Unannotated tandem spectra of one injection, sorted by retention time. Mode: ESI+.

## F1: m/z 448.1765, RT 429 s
404.1842/100
317.0392/16
405.1779/14
314.8654/14
232.0430/13
259.9817/12
331.1597/12
406.1769/12
308.0552/12
422.2024/11
334.1290/10
291.1481/10
359.7352/10
284.1042/10
251.1824/9
394.1360/9
290.1580/9
320.8442/9
334.9734/8
247.2120/7
298.9416/7
390.2128/7

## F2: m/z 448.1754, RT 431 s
448.1763/100
404.1834/46
405.1876/6
307.1589/3
289.1523/3
308.9335/3
422.2006/3
420.9860/3
331.2070/3
407.1829/3
259.0630/3
250.0481/3
308.2547/3
315.1879/3
217.9322/3
253.2087/2
386.3088/2
232.0434/2
406.1902/2
445.3215/2
291.2111/2
251.1572/2

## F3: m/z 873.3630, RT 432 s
448.1753/100
449.1795/23
404.1862/10
450.1799/6

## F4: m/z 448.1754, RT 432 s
448.1771/100
404.1861/55
393.1957/8
406.1876/7
232.0373/6
405.1884/6
185.1291/5
339.1635/5
203.1399/3
412.2126/3
422.2032/3
250.0544/3
263.1640/3
299.1313/3
214.0387/3
233.1909/3
392.2059/3
407.2430/3
219.9994/2
362.0629/2
413.1631/2
394.1932/2

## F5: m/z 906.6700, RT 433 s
480.2032/100
448.1736/36
404.1868/31
481.2084/23
449.1796/15
482.2029/9
450.1811/6
382.2127/5
625.2552/4
607.2102/4
212.0612/4
334.0619/4
239.2363/4
301.0977/4
296.1996/4
515.0389/4
539.2367/4
478.2159/4
184.0506/4
284.2415/4
382.2554/4
175.1396/4

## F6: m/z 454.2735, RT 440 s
239.1460/100
240.1378/20
347.1750/15
200.0697/13
281.1544/13
451.3130/12
244.1641/10
329.1657/10
293.1988/10
385.2533/10
393.1886/10
452.1701/10
328.9885/9
357.2198/9
339.1763/9
269.1135/8
346.9708/7
331.1634/6

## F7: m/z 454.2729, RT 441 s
239.1437/100
240.1474/24
330.1552/7
343.2040/6
283.0518/6
237.0466/5
281.1490/4
286.0583/4
413.3149/4
322.8636/4
329.1528/4
356.9966/4
349.1376/4
280.9021/4
389.2732/3
271.1716/3
373.2272/3
428.8477/3
381.1376/3
261.9899/3
275.1217/3
237.1268/3

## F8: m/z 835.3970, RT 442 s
835.3992/100
364.7397/5
595.7567/5
448.1692/5
530.5191/5
603.5546/5
284.1960/5
561.2836/5
723.9999/5
689.2687/5
235.0671/4
561.0838/4
411.2010/4
703.4072/4
404.1949/4
467.0382/4
412.0990/4
576.9356/4
460.6920/4
735.3630/4
635.2561/4
370.0939/3

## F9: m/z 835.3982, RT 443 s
835.3959/100
586.1009/12
454.9449/11
342.1398/10
438.1550/10
595.3422/10
296.8203/10
554.0068/9
195.1140/9
813.7284/9
625.5693/8
777.4787/8
381.3072/8
411.2454/8
709.8915/8
381.9694/8
396.9306/8
447.3054/8
648.0778/7
579.3184/7
513.4515/7
579.1768/7

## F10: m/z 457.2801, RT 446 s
295.1734/100
277.1639/70
296.1737/28
179.0510/19
297.1748/14
278.1688/14
239.1413/12
279.1609/12
417.1457/8
329.1725/8
198.1023/7
240.1548/7
323.2267/5
325.2173/5
421.3162/5
214.1326/5
298.1723/5
187.1087/5
304.9182/5
183.0413/5
321.8546/4
228.0626/4

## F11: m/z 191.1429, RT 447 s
191.1432/100
175.1118/22

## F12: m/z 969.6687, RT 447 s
969.6650/100
621.0056/2
593.3456/1
635.2615/1
556.5766/1
625.2036/1
506.1173/1
967.8281/1
433.1680/1
712.0459/1
305.1362/1
681.0230/1
614.2134/1
804.3318/1
945.4305/1
394.2575/1
601.1060/1
710.6876/1
333.2707/1
501.2454/1
439.0006/1
957.8256/1

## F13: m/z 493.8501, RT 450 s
313.1978/100
389.2583/72
239.1447/51
323.1982/46
217.1181/43
418.2130/43
357.1729/42
331.1473/39
252.1465/39
320.9123/38
332.2285/37
428.3840/37
203.1143/36
258.1497/36
252.8545/35
273.0119/34
414.3219/33
256.1618/32
333.2276/31
296.1983/31
339.2134/30
247.1233/29

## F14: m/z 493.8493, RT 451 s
281.1656/100
263.0427/79
357.1573/74
389.2477/74
434.3977/68
447.3092/68
434.2869/66
449.3003/66
433.2556/64
377.2430/62
411.7573/62
191.1464/61
256.0236/60
411.0327/60
446.2755/57
239.1449/55
435.2794/55
364.1746/54
291.2213/52
378.2295/52
368.3599/52
400.2105/51

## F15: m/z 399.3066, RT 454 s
399.3056/100
359.1906/27
377.1918/11
341.1786/11
357.1634/9
360.1905/8
193.0532/7
195.1079/7
230.1017/7
397.3500/7
275.9662/7
339.2159/6
270.0823/6
307.1219/6
230.1451/5
245.0475/5
321.2247/5
360.1162/4
323.1494/4
271.1970/4
200.0975/4
381.2917/4

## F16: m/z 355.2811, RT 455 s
355.2819/100
322.1299/20
300.0492/19
299.1340/12
309.1304/10
284.2871/10
265.0595/10
187.1153/10
271.1170/9
338.2112/7
266.0633/7
255.1170/7
176.1121/4

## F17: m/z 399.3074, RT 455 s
399.3062/100
359.1918/22
375.1613/10
313.0461/9
377.2032/8
283.0645/7
341.1858/7
358.1587/7
369.1731/6
370.0656/6
253.1726/6
397.2430/6
379.1778/6
363.1670/6
357.1531/5
360.1850/5
185.1414/5
289.0388/5
233.0424/5
379.3138/5
337.1227/5
379.2086/5

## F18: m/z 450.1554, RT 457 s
316.0828/100
394.0923/58
260.0197/57
395.1013/18
227.1049/17
200.0022/16
261.0125/14
317.0737/13
325.2158/13
181.0822/12
241.0784/12
298.9606/11
391.3773/11
322.0578/11
215.1890/10
199.1115/10
300.0444/10
212.0762/10
257.2289/9
185.0586/9
316.1213/9
213.0847/9

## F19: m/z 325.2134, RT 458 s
325.2109/100
186.2198/26
178.1021/20
239.1128/14
308.2065/13
323.2067/13
287.0751/13
308.1154/10
269.2657/8

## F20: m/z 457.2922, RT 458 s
457.2909/100
226.1457/41
190.1214/31
344.1652/9
372.1645/8
417.0092/8
181.1502/7
359.1924/7
345.1730/6
431.3050/6
243.1518/6
193.1223/6
341.1770/5
295.7720/5
399.1326/5
357.2675/5
377.2094/5
297.1006/4
419.1508/4
231.0981/4
209.1168/4
183.0643/3

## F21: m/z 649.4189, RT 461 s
347.1971/100
369.3102/36
351.3014/27
348.1946/25
363.1825/17
591.3409/13
237.2211/12
283.2629/11
375.1638/10
352.2798/10
395.3248/10
309.2791/10
542.2994/9
387.3256/9
285.2865/9
333.2914/9
408.2264/8
203.0961/8
321.1438/8
395.2527/8
331.1701/8
584.3074/8

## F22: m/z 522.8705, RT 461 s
447.2896/100
331.2105/79
389.2570/52
313.1993/48
505.4154/43
317.1866/38
505.3540/36
283.2723/34
325.2122/33
462.2671/32
377.2289/30
493.3244/27
281.9077/26
424.4692/26
293.1646/26
341.3100/25
430.3955/25
448.3650/25
484.3523/25
358.0855/24
470.2830/24
471.1833/24

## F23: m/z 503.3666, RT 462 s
377.1996/100
309.2267/79
501.3257/72
457.2938/71
388.2617/66
473.0941/62
189.1080/59
211.1126/57
359.1914/57
469.1043/56
243.1022/55
442.2156/53
323.1651/50
404.1635/49
283.1321/48
304.0963/47
417.1686/47
455.3372/43
351.2203/40
196.1096/39
372.2660/38
476.3283/33

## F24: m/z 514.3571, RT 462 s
389.2485/100
447.2914/67
331.2143/25
371.2356/25
505.3391/22
226.1037/19
511.2102/16
488.0933/15
470.0185/14
448.3009/14
175.1335/13
230.1455/13
506.3425/13
307.2094/13
391.2499/12
313.1916/11
213.1121/10
510.2408/10
429.2644/10
273.1877/9
404.7769/9
464.3622/9

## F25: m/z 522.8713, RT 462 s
389.2519/100
447.2964/43
505.3369/29
313.1931/25
311.1936/18
414.8197/18
331.2100/16
255.1635/15
487.3158/15
281.1634/12
445.2859/12
461.3616/11
448.3113/11
503.2929/11
506.3400/11
329.0857/11
507.3485/11
184.0737/10
191.1007/10
310.1847/10
337.1724/10
390.2653/10

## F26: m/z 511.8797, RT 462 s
447.2906/100
509.2789/61
389.2497/57
429.2873/28
427.9778/19
505.3451/18
449.0041/18
360.1968/17
510.2936/17
426.3066/16
425.9720/16
357.1957/16
449.3071/15
283.2610/15
238.8544/15
398.1594/15
393.2162/14
457.0868/14
233.9976/14
371.2322/14
306.9538/13
510.1474/13

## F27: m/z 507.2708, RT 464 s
507.2695/100
384.2563/8
205.1285/8
377.1902/8
390.9732/6
502.2052/6
202.0391/5
233.1705/5
195.0260/5
284.0766/5
469.2468/5
308.2948/4
420.3107/3
503.5609/3
504.3308/3

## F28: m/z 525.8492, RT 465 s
525.8480/100
447.2923/16
389.2544/8
391.2598/6
175.1396/5
524.3366/5
523.3339/4
429.2859/4
505.3392/4
506.3314/4
448.2987/4
207.1408/4
377.2140/3
449.2899/3
359.1872/3
347.1870/3
424.3099/3
522.8434/3
372.2427/3
314.2138/3
216.1344/3
239.1596/3

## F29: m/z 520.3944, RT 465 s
389.2520/100
232.1291/54
505.3366/34
313.2001/25
390.2498/25
325.0843/23
448.3037/22
383.6729/21
347.3644/21
464.2851/21
353.1914/20
409.2205/20
218.1532/19
477.2783/19
255.1587/18
330.1847/18
223.1096/18
350.4251/18
509.3831/17
439.8324/17
256.8161/17
447.3378/17

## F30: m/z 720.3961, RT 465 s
720.3933/100
661.3766/32
660.3871/28
286.1801/23
577.5218/19
601.3457/16
406.2215/15
683.4109/11
701.4020/11
600.3596/10
304.1953/10
274.1863/10
300.0133/9
549.2482/9
646.4598/8
352.2981/8
635.4408/8
242.1973/8
663.4263/8
230.2018/8
261.1865/7
240.1420/7

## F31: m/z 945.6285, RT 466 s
359.1896/100
377.2001/87
661.4149/86
643.4042/78
662.4166/39
341.1804/33
644.4023/29
378.2014/21
360.1930/21
645.4089/14
679.4263/14
663.4072/9
347.1973/8
681.4434/8
342.1813/7
682.6317/7
635.4368/6
664.4320/6
340.2869/5
304.0389/5
541.2542/5
379.2157/4

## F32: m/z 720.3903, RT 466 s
720.3916/100
660.3654/30
286.1815/18
683.3876/16
437.2368/13
548.2603/11
407.2251/10
661.3658/10
577.5239/9
304.1947/9
346.2050/9
552.2650/8
378.2121/8
600.3438/7
369.2260/7
701.4325/7
250.1558/6
309.2188/6
337.2067/6
664.3190/6
395.1891/6
602.3702/6

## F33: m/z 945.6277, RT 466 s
661.4154/100
643.4004/75
359.1872/62
644.4091/54
377.1988/46
662.4199/43
378.2021/29
645.4145/22
341.1784/19
679.4207/17
663.4301/14
720.3357/12
683.6378/9
886.9127/8
663.3865/8
814.2021/8
627.4376/8
638.8612/7
514.0522/7
621.0657/7
347.1990/7
379.1981/6

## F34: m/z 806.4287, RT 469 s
806.4260/100
746.3952/20
215.0919/15
249.1643/14
248.1283/13
265.1677/13
621.0182/12
232.1317/12
265.1113/12
272.1794/11
634.2938/11
372.2159/11
747.4142/11
639.1130/11
763.2839/11
432.2316/11
553.2916/10
413.3363/10
389.8868/9
228.8221/9
707.0201/9
314.2027/9

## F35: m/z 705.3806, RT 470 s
705.3860/100
311.2962/22
703.5610/12
377.2066/9
210.1142/7
660.3465/7
377.3106/6
437.2466/6
259.1721/6
373.1248/6
589.4749/6
685.5461/6
405.3243/5
594.3994/5
233.0730/5
559.0180/4
303.2344/4
480.2585/4
489.2998/4
564.2579/4
625.3232/4
552.3048/4

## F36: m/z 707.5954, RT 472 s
705.3790/100
707.6027/56
704.5560/49
377.3168/42
312.3083/34
422.0655/30
311.2889/25
421.2078/25
704.8717/24
211.1429/24
704.3936/23
373.2718/23
239.2347/22
212.1408/22
271.1542/21
423.2789/20
579.8075/20
619.0818/20
438.9593/20
283.1676/19
204.9656/19
565.5062/19

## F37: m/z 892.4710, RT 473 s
892.4626/100
832.4330/29
833.4305/25
345.2548/23
458.2546/22
565.5086/21
561.3169/20
744.9026/19
507.2604/19
834.4433/18
252.1780/17
660.3060/17
388.7262/17
772.4201/17
634.7696/16
310.1785/16
395.2835/16
473.1968/15
589.2232/15
596.3929/15
660.1552/15
398.2335/15

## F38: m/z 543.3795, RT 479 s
389.2504/100
505.3337/82
447.2975/71
371.2398/39
506.3358/36
331.2070/35
448.2952/34
390.2507/27
313.1985/26
387.2402/18
429.2809/16
273.1665/15
233.1755/12
367.2650/12
255.1641/11
445.2744/11
282.2837/11
497.3792/11
504.3242/11
197.1169/10
486.1360/10
175.1350/9

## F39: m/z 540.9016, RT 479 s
505.3366/100
389.2482/94
331.2093/54
447.2910/54
371.2426/27
313.1992/23
445.2848/17
283.2588/16
390.2527/15
429.2801/14
448.2962/13
284.1640/13
388.0870/12
426.3159/10
240.1237/10
435.2670/10
503.4245/9
205.1285/9
377.1084/9
539.3553/9
483.3665/9
506.3253/8

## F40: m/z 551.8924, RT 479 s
505.3385/100
447.2936/94
389.2535/84
331.2060/51
448.2917/41
445.2828/27
233.1767/24
283.2590/22
340.3176/21
315.2003/21
429.2809/21
390.2507/20
372.2408/18
548.6639/18
219.1725/17
291.1001/17
487.3266/16
251.1591/14
344.2236/13
257.9834/13
489.3039/13
193.0969/12

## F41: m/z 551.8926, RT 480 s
447.2904/100
389.2506/78
505.3376/45
340.3176/37
313.1985/19
233.1708/16
522.3538/15
369.2444/15
506.3409/15
445.2809/14
545.3641/12
258.1608/12
399.1801/12
405.2333/11
548.6697/11
395.2050/11
448.2906/11
255.0885/11
297.0803/11
505.3867/11
429.2919/10
306.1020/10

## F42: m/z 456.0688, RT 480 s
289.0830/100
207.0049/55
272.0554/30
290.0891/22
255.0921/16
208.0058/13
179.9954/12
257.1128/10
191.9948/10
182.0085/6
312.9906/6
208.9987/5
181.0025/5
228.0833/5
256.0996/5
239.0778/3
272.1809/3
227.0654/3
223.1184/3
193.0056/3
207.0810/3
218.0089/2

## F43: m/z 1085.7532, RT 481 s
1085.7518/100
666.6400/6
535.4745/5
707.4302/4
237.1851/3
389.2520/3
410.2881/3
988.6387/3
797.3647/3
536.4694/3
1083.3496/3
1081.5369/2
603.5491/2
253.1891/2
519.3926/2
556.2767/2
435.2428/2
647.4094/2
662.3133/2
1027.4192/2
312.2935/2
841.4649/2

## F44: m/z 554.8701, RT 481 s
554.8706/100
340.3235/24
389.2505/8
331.2080/6
311.2931/5
506.3341/4
505.3289/4
390.2468/4
447.2863/4
302.0682/3
553.3661/3
233.1971/3
283.2584/3
312.2921/3
310.1944/3
250.1605/3
495.0623/3
283.0960/3
197.1094/3
321.1197/3
319.0522/3
234.0151/3

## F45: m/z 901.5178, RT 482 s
401.2131/100
173.0821/90
211.1336/70
901.5170/52
255.1559/50
575.5045/38
217.1036/34
445.2555/29
446.2425/27
674.3776/27
630.3417/26
483.2917/25
402.2209/24
439.2701/23
440.2606/20
575.5438/20
801.4253/20
345.1525/19
495.2526/19
229.1930/18
629.3947/18
673.3776/18

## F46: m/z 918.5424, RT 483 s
901.5084/100
401.2159/68
445.2429/45
629.3496/44
902.5110/42
402.2217/37
673.3832/36
255.1560/36
229.1429/31
439.2719/26
211.1287/24
674.3876/22
903.5102/21
311.2209/20
217.1063/18
357.1882/17
273.1673/17
369.1693/14
233.1627/12
321.1758/12
673.4396/12
329.2392/12

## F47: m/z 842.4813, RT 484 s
229.1416/100
479.2260/36
360.1790/28
721.5508/25
343.1944/24
535.3729/24
369.1894/23
450.2020/23
335.1475/22
708.3918/21
840.8835/21
725.5281/21
375.9799/19
258.9378/19
310.2768/19
364.0455/19
458.2928/19
779.4037/19
599.3156/18
655.4417/18
247.1682/17
315.1104/17

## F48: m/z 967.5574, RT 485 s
967.5636/100
686.3647/3
458.2793/3
213.1496/2
586.3569/2
233.1665/2
535.2679/2
196.8594/2
813.4526/2
440.2688/2
964.6511/2
851.5446/2
419.2383/2
933.5468/2
311.2946/2
906.8925/2
218.8787/2
217.0295/2
238.9470/2
710.6714/2
805.4924/2
576.4924/2

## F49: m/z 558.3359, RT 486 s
239.1417/100
343.2031/66
344.2102/20
283.2623/12
554.8828/11
242.1525/10
264.0999/9
407.2767/9
556.4082/8
340.3164/8
500.2649/8
345.1241/7
351.2145/7
263.0308/7
223.1085/7
340.3386/7
555.7656/7
555.2903/7
215.1420/6
392.3163/6
500.1777/6
502.0639/6

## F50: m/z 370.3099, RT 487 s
370.3078/100
368.4198/12
300.2254/7
172.1338/7
203.1183/7
286.2026/6
329.7721/6
225.1668/6
330.3147/6
303.0558/5
336.2628/5
352.3021/5
227.1772/5
253.0606/5
214.0995/4
260.0285/4
274.8810/4
368.2215/3

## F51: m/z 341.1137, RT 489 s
259.0359/100
226.0572/21
241.1938/17
260.0381/12
283.1955/5
240.1474/4
341.1099/4
185.1349/4
336.1243/4
228.0076/3
242.2034/3
166.9827/3
206.1055/3
175.1391/3
261.0310/3
286.3108/2
239.1119/2

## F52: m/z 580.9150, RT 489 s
447.2944/100
331.2010/38
354.2411/34
389.2567/34
377.1955/33
366.3296/33
313.1964/32
276.0544/29
501.2612/29
463.5588/27
579.3348/27
503.3383/27
381.2793/24
273.2276/24
317.2031/24
437.3107/24
560.4761/24
281.1348/23
457.2765/23
547.4291/23
280.1765/22
253.2116/22

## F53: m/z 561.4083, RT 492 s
239.1429/100
343.2022/39
344.2087/32
240.1475/21
241.1497/9
367.2704/9
215.1652/8
233.1730/6
343.2414/6
421.2682/6
185.0959/6
214.1161/5
187.1178/5
307.1624/5
497.3592/5
234.1757/5
413.2662/5
367.2120/4
558.3547/4
218.1811/4
281.1586/4
345.2270/4

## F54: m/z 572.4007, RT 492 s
505.3305/100
447.2918/85
389.2499/65
369.3542/42
563.3771/28
561.3547/27
266.1340/25
564.3840/24
569.4507/24
312.2963/19
487.3170/19
445.2769/18
309.2252/17
390.2569/17
233.1730/17
331.2082/16
255.1567/15
313.1935/14
371.2442/14
368.3528/14
370.3525/14
549.0553/12

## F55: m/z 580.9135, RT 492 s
447.2887/100
505.3333/81
389.2469/80
448.2993/59
371.2319/40
487.3268/34
561.3586/29
563.3772/27
366.3419/26
233.1784/25
506.3352/23
332.2205/23
429.2812/23
313.1984/21
503.3091/21
545.3876/20
240.1020/19
186.1289/18
435.2392/18
474.3131/17
273.1700/17
467.2950/16

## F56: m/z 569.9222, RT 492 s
368.3501/100
447.2920/39
389.2489/38
505.3337/37
369.3564/33
563.3699/21
313.1982/17
266.1401/15
291.2184/14
233.1760/14
231.1595/12
367.2697/11
309.2210/11
503.3179/10
445.2787/10
331.2137/10
448.3057/10
561.3544/8
255.1551/8
291.1522/8
505.3771/7
562.3677/7

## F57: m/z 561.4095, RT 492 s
239.1423/100
343.2061/61
240.1469/34
344.2102/20
464.2592/13
233.1718/7
265.1577/6
367.2666/5
309.2281/5
345.2061/4
234.1809/4
559.3649/4
308.1724/4
343.0914/4
346.2244/4
227.0569/3
368.2862/3
386.2319/3
191.1424/3
266.1575/3
463.2666/3
169.0147/3

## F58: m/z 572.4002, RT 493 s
447.2911/100
505.3327/86
389.2497/53
313.1980/37
563.3761/33
331.2059/24
503.3251/19
448.2974/18
445.2776/14
449.2995/13
369.3547/13
506.3358/12
564.3781/11
390.2535/11
314.2126/11
561.3606/11
487.3123/10
429.2756/10
332.2111/9
388.2345/9
233.1790/8
177.1130/8

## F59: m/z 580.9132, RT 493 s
447.2929/100
389.2517/75
505.3336/57
563.3798/55
313.2007/45
448.2947/30
233.1736/27
371.2368/26
429.2778/24
564.3835/23
390.2518/23
331.2069/22
487.3217/20
503.3135/16
561.3785/16
506.3302/14
545.3661/13
578.3270/13
499.2607/13
186.1244/12
521.0811/12
229.1455/11

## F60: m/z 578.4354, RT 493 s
447.2931/100
389.2498/51
313.2008/45
331.2070/43
505.3335/39
506.3406/28
233.1752/26
563.3828/26
575.3760/23
576.3668/23
206.1461/21
459.3023/21
503.3185/19
484.3529/18
367.2704/17
332.2493/16
507.3425/16
175.1033/16
564.3717/16
407.3068/16
237.1158/15
576.5791/15

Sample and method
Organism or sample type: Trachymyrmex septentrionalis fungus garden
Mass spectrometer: maXis
Study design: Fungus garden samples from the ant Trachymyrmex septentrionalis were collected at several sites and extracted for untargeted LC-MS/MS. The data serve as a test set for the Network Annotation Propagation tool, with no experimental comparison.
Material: fungus garden
Method: C18 reversed phase, ESI, maXis Q-TOF
Extract: dichloromethane/methanol
Dataset: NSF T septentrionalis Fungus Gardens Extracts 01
